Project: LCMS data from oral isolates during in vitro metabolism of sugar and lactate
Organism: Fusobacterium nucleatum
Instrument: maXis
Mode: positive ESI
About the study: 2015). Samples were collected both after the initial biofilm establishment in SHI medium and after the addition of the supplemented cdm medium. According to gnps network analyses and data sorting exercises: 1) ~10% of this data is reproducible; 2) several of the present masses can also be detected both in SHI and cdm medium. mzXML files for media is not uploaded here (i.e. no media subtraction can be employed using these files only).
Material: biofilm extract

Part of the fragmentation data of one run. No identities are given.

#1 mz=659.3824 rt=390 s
{173.080 100, 442.317 89, 605.634 89, 465.370 84, 592.666 84, 460.976 82, 467.261 82, 547.328 81, 360.972 79, 596.928 78, 589.913 75, 551.947 74, 601.990 73, 365.151 71, 353.992 70, 362.183 70, 625.911 70, 622.043 66, 535.330 64, 642.550 64, 623.036 63, 424.346 62, 115.036 60, 566.896 60, 431.265 58, 580.831 58, 323.993 52, 306.821 51}

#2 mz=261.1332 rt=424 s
{261.130 100, 247.178 21, 166.018 18, 259.175 18, 219.947 15, 205.029 14, 203.910 14, 220.969 13, 131.002 13, 101.945 13, 259.082 12, 242.191 11, 180.946 10, 219.124 10, 259.124 10, 177.915 9, 160.062 9, 212.067 9, 222.184 9, 213.083 8, 204.943 8, 215.986 8, 219.059 6, 228.821 6, 179.965 5}

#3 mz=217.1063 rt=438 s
{217.103 100, 138.951 14, 151.946 13, 154.942 12, 156.019 12, 194.010 11, 195.135 10, 193.000 9, 181.061 9, 203.002 9, 132.007 9, 154.893 9, 157.048 9, 197.936 8, 192.942 7, 177.003 6, 150.013 5}

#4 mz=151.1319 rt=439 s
{135.104 100, 134.097 42, 151.131 30, 136.107 12, 120.081 10, 119.075 7, 132.001 7, 122.097 6, 121.093 5, 94.074 4, 118.068 4, 128.022 3, 135.061 3, 148.110 3, 109.095 3, 106.064 3, 108.077 3, 149.105 3, 124.049 3, 137.114 2, 110.041 2}

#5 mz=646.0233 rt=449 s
{644.012 100, 329.219 8, 397.446 8, 365.144 7, 395.967 7, 387.240 6, 625.776 6, 209.023 6, 477.508 6, 317.000 6, 237.763 6, 406.792 6, 518.356 6, 643.272 6, 615.997 6, 644.154 6, 538.065 5, 404.916 5, 597.935 5, 564.322 5, 413.187 5, 596.913 5, 461.036 5, 613.574 5, 614.260 5, 510.938 5, 561.154 5, 442.895 4}

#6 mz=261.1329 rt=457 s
{261.130 100, 186.093 14, 221.040 14, 221.988 13, 238.943 12, 165.970 12, 219.955 11, 135.116 11, 175.149 11, 243.170 11, 236.939 10, 132.904 10, 187.112 10, 247.003 10, 196.912 9, 179.000 9, 214.928 8, 183.062 7, 190.981 7, 204.946 7, 242.984 7, 222.184 5}

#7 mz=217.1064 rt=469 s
{198.185 100, 156.960 93, 165.007 90, 112.968 87, 209.957 87, 100.995 72, 125.921 66, 202.993 66, 146.998 64, 114.917 60}

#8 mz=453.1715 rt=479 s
{453.169 100, 172.917 8, 379.021 8, 406.246 8, 408.492 8, 226.012 7, 401.958 7, 285.239 7, 242.894 7, 353.873 7, 393.062 7, 282.901 7, 249.914 7, 142.017 6, 178.898 6, 321.138 6, 341.236 6, 451.476 5, 413.264 5, 347.099 5, 377.090 4, 331.140 4, 357.167 4, 437.167 4, 402.405 3}

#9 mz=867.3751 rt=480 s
{453.166 100, 454.171 32, 455.166 13, 746.911 3, 536.482 3, 456.170 3, 608.959 3, 819.486 3, 437.204 3, 520.588 3, 704.318 3, 524.829 2, 786.993 2, 393.188 2, 457.164 2, 453.067 2, 540.264 2, 644.004 2, 649.140 2, 613.564 2, 863.502 2}

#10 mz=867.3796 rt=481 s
{453.167 100, 454.170 20, 455.167 19, 453.225 9, 456.167 6, 511.604 4, 530.882 4, 623.791 3, 851.050 3, 363.002 3, 800.860 3, 456.275 3, 645.565 3, 803.515 3, 717.706 3, 830.151 3, 522.920 3, 134.998 3, 575.954 3, 819.417 3, 256.074 3, 605.526 3, 684.833 3, 523.084 3, 430.357 3, 454.288 3, 524.984 3, 437.192 3}

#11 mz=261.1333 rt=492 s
{261.132 100, 193.994 12, 205.092 11, 166.060 11, 138.944 9, 259.050 9, 222.184 9, 242.969 8, 165.980 8, 180.954 8, 201.169 8, 229.979 8, 246.121 8, 103.128 7, 197.958 7, 250.944 7, 177.003 7, 259.272 7, 237.067 6, 203.139 6, 254.192 5, 257.972 5, 259.159 5}

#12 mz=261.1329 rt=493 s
{261.131 100, 232.017 17, 236.951 15, 204.050 15, 203.144 14, 238.990 13, 259.281 13, 222.175 13, 133.003 12, 237.120 11, 227.910 10, 251.976 10, 150.904 10, 152.952 10, 138.098 9, 217.965 9, 117.955 9, 195.944 9, 162.009 9, 193.999 9, 179.903 8, 245.123 7, 170.968 7, 220.931 6, 129.979 6}

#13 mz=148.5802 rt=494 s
{135.104 100, 134.097 46, 136.109 14, 120.079 8, 106.002 6, 107.074 4, 108.085 4, 132.000 4, 94.066 4, 109.010 4, 130.011 3, 122.063 3, 136.071 3, 107.058 3, 131.000 3, 123.965 3, 124.021 3, 128.018 3, 121.968 3, 122.091 3, 106.068 3, 118.068 2, 132.082 2, 99.946 2, 117.960 2, 137.100 2, 105.948 2, 143.120 2}

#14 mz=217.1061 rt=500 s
{217.105 100, 105.034 62, 160.990 46, 179.003 24, 165.993 21, 147.984 18, 165.916 16, 186.128 15, 195.041 14, 197.012 14, 200.112 14, 101.953 13, 186.044 13, 180.010 12, 215.028 12, 176.963 11, 195.151 11, 141.956 11, 187.120 11, 205.012 11, 148.988 10, 180.997 10, 195.018 10, 191.135 9, 176.929 9, 202.014 8, 208.184 8, 189.053 7}

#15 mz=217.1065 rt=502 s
{217.106 100, 160.992 30, 197.009 19, 105.034 17, 179.000 15, 165.992 14, 161.994 13, 135.014 10, 139.966 10, 204.053 10, 184.003 9, 147.985 9, 215.137 9, 142.941 8, 180.002 8, 196.145 8, 202.028 8, 146.996 7, 150.013 7, 172.946 7, 143.997 7, 106.041 7, 215.023 7, 135.925 6, 148.986 6, 185.033 5, 173.124 4, 105.122 4}

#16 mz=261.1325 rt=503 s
{261.131 100, 100.995 14, 186.930 14, 208.173 11, 121.073 11, 202.133 11, 222.932 11, 95.049 10, 202.858 10, 187.148 10, 161.094 10, 205.097 10, 219.047 9, 190.160 9, 203.135 9, 132.927 8, 259.278 8, 238.940 7, 241.117 7, 243.217 7, 202.034 7, 222.965 6, 220.866 6, 193.927 6, 182.059 5, 123.114 4, 130.889 4}

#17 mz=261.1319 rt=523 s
{261.131 100, 259.278 15, 111.048 9, 149.059 9, 174.977 9, 221.144 8, 176.942 8, 200.019 8, 217.166 8, 203.167 7, 254.151 7, 210.098 7, 136.948 7, 259.174 7, 152.947 7, 234.071 7, 180.946 6, 190.001 6, 219.153 6, 222.899 5, 219.103 4, 233.080 4, 237.031 4, 118.919 4, 211.222 3}

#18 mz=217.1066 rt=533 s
{217.105 100, 167.989 12, 203.130 10, 199.074 10, 187.908 8, 177.955 8, 178.005 7, 212.943 7, 170.958 6, 170.108 6, 175.996 6, 176.027 5, 101.949 5, 134.093 4}

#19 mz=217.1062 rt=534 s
{217.105 100, 154.047 15, 98.961 11, 158.969 10, 178.896 10, 158.929 9, 127.900 7}

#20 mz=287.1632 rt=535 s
{287.163 100, 185.098 13, 285.282 12, 258.071 12, 250.975 11, 207.040 11, 270.193 10, 165.071 10, 222.896 10, 243.888 9, 177.051 9, 255.005 9, 267.273 9, 262.144 9, 221.150 9, 265.931 9, 284.195 8, 212.012 8, 234.924 8, 143.075 8, 167.141 8, 229.116 7, 262.996 7, 269.125 7, 244.071 7, 122.109 7, 192.978 7, 224.930 7}

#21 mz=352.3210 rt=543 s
{352.317 100, 333.279 20, 305.286 16, 314.196 16, 345.981 15, 161.959 14, 329.198 14, 350.180 14, 158.154 14, 315.263 13, 148.120 13, 200.898 13, 335.161 12, 296.932 12, 169.988 12, 265.283 12, 331.198 12, 206.093 11, 311.946 11, 154.942 10, 229.005 10, 252.921 10, 313.171 10, 218.871 10, 251.894 8, 99.070 8, 311.202 8, 184.076 8}

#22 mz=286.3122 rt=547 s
{286.310 100, 234.863 8, 264.059 8, 269.157 8, 149.930 7, 152.035 7, 249.081 7, 219.195 6, 187.158 6, 177.973 6, 237.908 6, 242.975 6, 138.963 6, 271.077 6, 228.990 6, 184.070 6, 149.134 5, 273.126 5, 275.004 5, 109.100 5, 284.208 5, 255.005 5, 268.296 5, 163.103 5, 213.007 5, 201.031 5, 259.147 5, 267.033 5}

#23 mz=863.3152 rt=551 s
{622.027 100, 242.283 47, 623.037 19, 436.963 7, 800.788 7, 624.033 6, 480.920 6, 517.759 6, 539.982 5, 748.528 5, 243.279 5, 539.539 5, 393.966 5, 373.974 5, 498.048 5, 623.494 5, 455.978 5, 726.907 5, 594.791 5, 283.022 5, 754.087 4, 780.131 4, 90.993 4, 403.956 4, 501.799 4, 667.750 4, 769.909 4, 284.047 4}

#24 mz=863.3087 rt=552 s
{622.026 100, 242.284 86, 623.033 32, 243.285 24, 624.032 17, 644.055 13, 184.073 12, 796.980 12, 842.936 12, 537.179 11, 547.924 10, 447.901 10, 590.721 10, 337.267 9, 622.122 9, 664.878 9, 719.057 9, 734.805 9, 270.976 9, 627.580 9, 452.182 8, 623.340 8, 722.428 8, 686.887 8, 590.992 8, 853.683 8, 540.016 8, 750.964 8}

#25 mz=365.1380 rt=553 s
{365.135 100, 285.138 10, 327.226 9, 320.194 9, 299.827 9, 329.025 9, 323.203 8, 325.188 8, 333.200 8, 236.970 8, 300.127 8, 207.046 8, 320.151 8, 347.148 7, 140.917 7, 346.922 7, 277.209 6, 318.103 6, 350.307 6, 317.943 6, 185.133 6, 248.946 6, 343.870 6, 333.280 6, 326.212 6, 198.895 6, 225.097 6, 251.837 5}

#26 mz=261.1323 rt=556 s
{261.130 100, 136.930 20, 259.281 19, 172.952 15, 110.098 12, 237.095 12, 136.076 11, 210.967 11, 252.064 10, 159.994 10, 203.144 9, 151.028 9, 154.947 9, 118.917 9, 207.094 9, 212.908 8, 205.075 8, 152.039 8, 204.141 8, 124.023 8, 100.929 7, 133.102 7, 220.935 7, 236.021 7, 132.905 7, 231.254 7, 179.024 5, 258.842 4}

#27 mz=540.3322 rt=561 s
{504.306 100, 505.316 28, 540.325 27, 110.060 25, 146.079 21, 332.284 18, 494.014 14, 493.855 13, 509.833 12, 387.797 12, 537.318 12, 451.227 12, 333.301 12, 111.062 11, 167.978 11, 288.952 11, 513.736 11, 482.182 11, 350.307 11, 220.872 10, 304.300 10, 476.240 10, 496.477 10, 452.195 10, 507.318 10, 461.135 10, 108.042 9, 494.213 9}

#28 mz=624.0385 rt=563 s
{622.029 100, 540.005 15, 413.975 7, 477.988 7, 558.017 6, 475.990 6, 455.983 4, 351.960 3, 331.953 3, 624.034 3, 309.949 3, 290.928 2, 415.970 2, 494.001 2, 329.958 2}

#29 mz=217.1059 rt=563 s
{217.104 100, 215.153 8, 157.060 8, 162.075 7, 93.981 7, 194.984 6, 100.007 6, 128.074 6, 127.071 5, 209.055 5, 101.945 4}

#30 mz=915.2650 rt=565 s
{294.241 100, 644.010 20, 295.241 13, 644.998 7, 768.826 5, 568.087 4, 816.703 4, 829.481 4, 599.942 4, 507.131 4, 392.960 3, 187.047 3, 723.343 3, 432.892 3, 829.074 3, 466.866 3, 873.209 3, 296.241 3, 639.326 3, 871.898 3, 328.909 3, 563.117 3, 824.713 3, 135.001 3, 747.956 3, 859.198 3, 741.011 3, 174.952 3}

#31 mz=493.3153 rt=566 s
{493.314 100, 451.544 12, 192.956 11, 408.014 11, 462.174 11, 316.855 11, 283.906 11, 332.383 11, 313.269 11, 491.297 10, 172.112 10, 280.000 9, 173.080 9, 209.041 9, 132.987 9, 236.967 9, 418.069 9, 454.030 9, 455.787 9, 385.844 8, 257.119 8, 294.233 8, 475.229 8, 214.920 7, 270.972 7, 341.163 7, 414.885 7, 317.202 7}

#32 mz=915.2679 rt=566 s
{294.240 100, 644.011 17, 616.210 14, 295.245 13, 297.245 12, 645.010 11, 372.966 11, 835.183 11, 238.937 10, 706.068 10, 301.072 9, 526.043 9, 807.018 9, 646.031 9, 776.361 9, 780.876 9, 451.218 8, 556.929 8, 812.783 8, 831.030 8, 296.244 8, 778.797 8, 854.736 8, 774.006 8, 408.802 8, 801.002 8, 99.080 7, 373.205 7}

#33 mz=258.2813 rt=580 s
{258.279 100, 215.165 11, 171.103 8, 145.917 8, 256.301 8, 147.017 8, 202.945 7, 176.979 6, 209.986 6, 256.271 6, 194.146 6, 186.919 5, 202.874 5, 132.888 5, 240.267 4, 177.183 4}

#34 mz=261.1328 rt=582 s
{261.129 100, 238.270 18, 259.280 14, 178.992 9, 180.037 9, 225.985 8, 209.971 8, 209.948 7, 203.141 7, 208.981 6, 241.108 6, 174.967 5, 257.962 5}

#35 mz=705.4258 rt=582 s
{365.135 100, 705.419 20, 366.142 15, 644.005 11, 645.016 11, 184.073 10, 702.312 10, 348.075 9, 169.195 8, 232.090 8, 668.341 8, 366.903 8, 638.606 8, 647.291 7, 665.011 7, 330.702 7, 641.119 7, 386.982 7, 388.273 7, 616.580 7, 648.923 7, 477.243 7, 523.822 7, 647.013 7, 185.103 7, 308.291 7, 419.853 7, 412.933 6}

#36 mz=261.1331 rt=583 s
{261.132 100, 259.285 14, 211.989 11, 139.971 11, 157.095 11, 216.949 10, 215.989 9, 202.059 9, 146.996 8, 210.023 8, 240.138 8, 142.977 8, 203.142 7, 242.262 7, 162.047 7, 191.000 7, 221.081 6, 159.124 6, 173.001 5}

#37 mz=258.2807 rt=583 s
{258.277 100, 256.299 65, 157.107 15, 103.074 13, 245.918 13, 240.135 13, 243.204 13, 159.079 11, 237.025 11, 95.951 11, 243.102 11, 133.102 10, 255.100 6, 256.188 6}

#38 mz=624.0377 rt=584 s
{622.028 100, 322.974 73, 323.977 18, 324.971 10, 540.005 8, 477.988 5, 393.970 5, 455.986 5, 558.014 5, 331.954 5, 289.942 4, 624.033 3, 413.979 3, 415.973 3, 245.932 3, 475.994 2}

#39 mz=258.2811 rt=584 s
{258.279 100, 256.298 41, 159.092 11, 164.941 10, 173.153 10, 192.878 9, 114.912 8, 173.942 8, 218.129 8, 187.169 8, 234.071 6, 244.918 6, 122.003 5, 209.012 5, 155.039 5}

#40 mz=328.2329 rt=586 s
{159.044 100, 266.113 96, 262.921 86, 201.903 83, 261.124 82, 304.348 81, 286.300 76, 241.126 74, 158.921 71, 243.059 71, 285.162 68, 326.179 65, 268.113 64, 196.921 62, 287.306 62, 303.186 60, 305.105 53, 280.923 46, 325.094 44, 188.919 35}

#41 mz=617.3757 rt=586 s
{614.361 100, 172.121 93, 557.173 89, 255.002 85, 313.206 85, 321.181 84, 200.943 81, 515.628 80, 522.998 80, 310.984 76, 211.109 75, 541.000 75, 315.231 73, 585.349 73, 354.929 72, 223.107 71, 343.232 69, 252.279 68, 354.277 67, 376.850 67, 424.924 67, 613.836 67, 479.446 65, 438.971 64, 540.031 64, 205.074 63, 306.978 63, 363.905 61}

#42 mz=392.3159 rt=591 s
{392.311 100, 390.301 24, 294.912 14, 218.006 12, 243.934 12, 293.731 12, 278.895 12, 325.166 12, 324.348 11, 353.147 11, 347.040 11, 312.815 11, 286.888 10, 372.125 10, 374.005 10, 189.910 10, 323.088 10, 327.244 9, 245.943 9, 264.269 9, 296.936 9, 304.108 8, 145.009 8, 213.981 8, 381.279 8, 268.915 8, 360.228 8, 140.912 8}

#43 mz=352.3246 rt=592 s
{335.301 100, 288.989 90, 306.093 79, 273.942 77, 350.183 77, 309.081 74, 184.073 73, 245.045 72, 330.098 72, 283.913 70, 275.155 68, 316.975 68, 336.321 68, 331.296 67, 169.102 64, 199.982 63, 275.017 63, 344.952 63, 333.272 57, 311.026 56, 313.227 56, 295.282 52, 307.303 52, 308.990 51, 335.332 49, 137.136 47, 144.993 46, 350.322 46}

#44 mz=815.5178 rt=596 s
{184.075 100, 815.510 91, 200.960 17, 388.130 15, 395.972 15, 186.079 15, 124.996 13, 331.071 13, 532.765 13, 722.872 13, 728.072 13, 802.428 12, 494.178 12, 632.836 12, 250.903 11, 390.290 11, 641.149 11, 610.159 11, 669.819 11, 720.151 11, 733.053 11, 598.841 10, 185.076 10, 399.206 10, 418.928 10, 496.969 10, 729.641 10, 751.471 10}

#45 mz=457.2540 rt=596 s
{457.252 100, 285.136 32, 178.119 18, 236.160 18, 183.083 16, 442.673 15, 244.081 14, 136.076 14, 397.050 14, 150.086 14, 252.918 13, 140.148 12, 180.957 12, 137.080 12, 179.121 12, 151.092 11, 256.001 11, 426.818 11, 164.107 11, 352.362 11, 388.283 11, 390.305 11, 286.139 9, 354.990 9, 402.876 8, 428.848 8, 449.006 8, 454.271 8}

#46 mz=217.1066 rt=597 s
{217.105 100, 165.087 11, 176.831 10, 195.984 10, 154.022 9, 152.116 8, 165.010 8, 177.096 8, 181.053 7, 134.961 6, 118.884 6, 174.050 6, 154.076 4}

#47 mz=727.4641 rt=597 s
{727.459 100, 316.218 12, 605.571 10, 706.401 9, 632.811 9, 231.112 8, 588.836 8, 686.001 8, 725.556 8, 365.137 8, 226.951 7, 452.771 7, 426.995 7, 408.299 7, 505.819 7, 427.876 7, 575.077 6, 659.353 6, 689.341 6, 266.987 6, 690.402 6, 610.842 6, 666.840 6, 687.101 6, 723.488 6, 616.912 6, 670.427 6, 460.964 6}

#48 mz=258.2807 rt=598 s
{258.277 100, 172.123 10, 240.222 10, 192.889 10, 154.089 10, 217.035 9, 140.929 8, 236.100 8, 198.973 8, 237.945 8, 158.924 7, 214.923 7, 103.076 6, 127.107 6}

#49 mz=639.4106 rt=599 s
{639.408 100, 337.108 13, 553.286 12, 262.096 10, 261.121 9, 341.204 9, 596.336 9, 391.194 8, 571.251 7, 369.079 7, 544.743 7, 556.004 7, 354.859 7, 579.083 7, 379.192 7, 546.756 7, 454.891 6, 327.248 6, 362.851 6, 414.828 6, 573.203 6, 591.858 6, 623.807 6, 291.169 6, 354.334 6, 359.126 6, 636.502 6, 408.983 6}

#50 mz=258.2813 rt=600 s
{258.279 100, 197.130 22, 147.119 20, 149.129 18, 179.032 17, 190.965 16, 236.930 16, 217.102 15, 228.978 14, 256.303 14, 177.944 13, 230.072 13, 140.924 13, 173.969 10, 240.275 9, 150.132 9, 217.149 7}

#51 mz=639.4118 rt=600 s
{639.408 100, 327.227 16, 553.295 9, 337.102 9, 346.937 8, 146.090 7, 551.798 7, 230.103 7, 214.115 7, 511.281 7, 135.003 7, 202.082 7, 350.307 7, 622.049 7, 334.932 6, 619.307 6, 383.237 6, 554.133 6, 405.029 6, 328.235 6, 526.276 6, 170.090 6, 215.098 6, 226.896 6, 375.195 6, 612.250 5, 155.064 5, 567.305 5}
